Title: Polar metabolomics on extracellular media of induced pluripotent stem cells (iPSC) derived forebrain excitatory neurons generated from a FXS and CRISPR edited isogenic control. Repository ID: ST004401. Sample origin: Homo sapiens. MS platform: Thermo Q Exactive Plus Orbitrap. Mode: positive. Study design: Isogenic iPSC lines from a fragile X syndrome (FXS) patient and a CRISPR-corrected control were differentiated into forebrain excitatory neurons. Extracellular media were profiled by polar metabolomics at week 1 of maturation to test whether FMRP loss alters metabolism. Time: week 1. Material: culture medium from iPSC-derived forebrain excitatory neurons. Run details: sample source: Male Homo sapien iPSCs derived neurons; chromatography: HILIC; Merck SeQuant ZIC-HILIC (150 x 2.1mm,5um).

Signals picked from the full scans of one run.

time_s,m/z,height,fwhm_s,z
394,123.103,7.7e5,11,-
394,80.050,6.7e5,29,-
394,73.078,6.2e5,14,-
395,118.090,1.1e6,13,-
397,72.081,9.7e7,6,1
397,308.134,1.3e6,14,-
397,342.118,8.7e5,14,-
398,70.066,2.0e7,6,-
400,70.066,2.7e7,6,-
401,116.071,6.5e8,7,-
401,445.165,6.2e5,39,-
401,218.040,5.4e5,19,-
404,70.066,6.3e7,6,-
404,116.076,4.7e6,17,-
404,116.077,1.9e6,16,-
404,116.079,1.3e6,20,-
404,283.132,6.6e5,27,-
405,160.034,1.9e6,14,-
405,116.085,1.9e6,10,-
405,116.058,1.8e6,17,-
405,384.144,1.4e6,13,1
405,90.092,1.2e6,39,-
405,98.060,5.6e5,23,-
405,79.042,4.9e5,34,-
407,117.068,3.8e6,17,-
407,368.166,2.8e6,13,1
407,192.576,1.4e6,11,2
407,310.107,1.3e6,14,1
407,235.080,4.7e5,27,-
408,116.071,9.4e8,16,1
408,121.087,2.3e6,16,-
408,138.053,1.5e6,14,-
408,156.042,9.6e5,26,-
410,70.066,7.1e7,10,1
410,117.074,5.5e7,20,1
410,250.051,2.0e6,36,-
410,157.097,1.6e6,23,1
410,140.068,1.2e6,34,-
411,234.077,5.5e6,68,-
411,116.074,5.5e6,14,-
411,116.062,1.0e6,16,-
411,71.063,4.8e5,19,-
413,116.060,2.4e6,14,-
413,116.081,1.6e6,11,-
413,116.063,1.5e6,7,-
413,116.080,1.2e6,6,-
414,70.066,6.1e7,9,-
414,182.081,7.8e6,17,1
414,239.106,6.1e6,6,-
414,136.076,2.9e6,11,1
414,165.055,2.8e6,17,-
414,86.097,2.1e6,14,-
414,354.169,1.9e6,7,-
414,261.088,1.7e6,6,-
414,198.089,6.8e5,20,-
414,119.049,6.7e5,21,-
414,91.055,6.5e5,21,-
415,123.044,1.0e6,17,-
415,147.044,6.2e5,19,-
417,262.077,7.5e5,16,-
417,226.045,4.9e5,21,-
418,240.095,6.5e6,16,1
418,72.081,2.5e6,23,-
418,256.069,6.0e5,14,-
420,218.113,5.7e6,17,1
420,116.067,3.6e6,4,-
420,117.068,2.1e6,9,-
428,122.081,2.6e6,12,1
430,132.102,2.8e6,10,-
430,88.076,2.8e6,36,-
430,86.097,2.1e6,10,-
430,123.040,7.3e5,16,1
430,162.104,5.8e5,13,-
431,74.097,4.3e6,26,-
431,70.066,2.5e6,22,-
431,131.118,1.6e6,65,-
431,104.071,1.0e6,16,1
433,162.112,9.8e7,16,1
434,128.954,5.9e5,14,-
436,70.066,1.7e6,6,-
436,162.107,5.0e5,10,-
437,130.159,9.6e5,17,-
437,104.071,8.8e5,6,-
437,123.041,7.6e5,14,-
437,113.108,7.1e5,22,-
437,139.018,5.5e5,30,-
438,115.087,5.5e5,66,-
440,166.053,6.6e5,13,1
446,136.062,1.8e6,35,-
449,74.097,4.1e6,10,-
449,95.061,1.1e6,23,1
450,168.077,1.5e7,12,1
450,174.076,1.3e6,12,1
451,72.081,1.6e6,17,-
451,297.111,7.9e5,13,1
451,380.166,5.6e5,12,1
453,294.118,1.3e7,12,1
453,132.102,2.8e6,12,-
453,276.108,7.7e5,12,1
454,189.123,7.0e5,29,1
